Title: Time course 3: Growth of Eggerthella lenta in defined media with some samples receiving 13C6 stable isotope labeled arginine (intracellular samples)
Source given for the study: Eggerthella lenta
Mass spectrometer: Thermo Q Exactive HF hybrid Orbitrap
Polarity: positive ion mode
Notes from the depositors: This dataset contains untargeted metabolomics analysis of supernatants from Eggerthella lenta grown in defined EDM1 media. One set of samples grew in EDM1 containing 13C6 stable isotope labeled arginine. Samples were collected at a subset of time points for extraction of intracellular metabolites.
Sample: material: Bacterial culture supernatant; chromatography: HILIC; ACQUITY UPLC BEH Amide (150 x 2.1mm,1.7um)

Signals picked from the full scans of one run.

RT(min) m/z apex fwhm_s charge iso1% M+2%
5.01 196.1598 2.5e5 156 - - -
5.01 148.0229 2.2e5 34 - - -
5.01 343.2958 1.1e5 3 - - -
5.01 667.0132 7.4e4 6 - - -
5.01 116.9518 5.7e4 5 - - -
5.01 491.8070 5.7e4 34 - - -
5.01 702.2325 5.5e4 4 - - -
5.01 184.1446 5.1e4 4 - - -
5.01 122.9641 4.7e4 43 - - -
5.01 133.9270 4.4e4 25 - - -
5.02 198.1769 2.8e5 6 - - -
5.02 214.1447 2.4e5 3 - - -
5.02 60.0810 1.9e5 4 - - -
5.02 60.0576 8.3e4 4 - - -
5.02 183.0000 6.1e4 14 - - -
5.02 388.9037 6.1e4 16 - - -
5.02 159.1494 4.5e4 30 - - -
5.02 142.0004 4.2e4 91 - - -
5.02 196.9433 4.2e4 5 - - -
5.03 102.1279 6.0e5 30 1 10 -
5.03 205.9937 1.4e5 4 - - -
5.03 80.0496 7.5e4 4 - - -
5.03 675.8170 7.1e4 4 - - -
5.03 219.0482 6.7e4 54 - - -
5.03 200.1642 6.4e4 34 - - -
5.03 313.9290 5.9e4 4 - - -
5.03 107.0657 5.3e4 4 - - -
5.03 214.2040 4.9e4 14 - - -
5.03 156.1384 4.8e4 11 - - -
5.03 101.0711 4.7e4 23 - - -
5.03 213.9743 4.4e4 7 - - -
5.03 344.9664 4.2e4 14 - - -
5.03 90.0415 2.5e5 3 - - -
5.03 141.9529 2.1e5 20 - - -
5.03 107.0680 1.7e5 4 - - -
5.03 167.9905 6.4e4 3 - - -
5.03 109.0225 6.2e4 12 - - -
5.04 97.0762 7.6e4 16 - - -
5.04 63.0067 6.3e4 3 - - -
5.04 241.2281 5.3e4 3 - - -
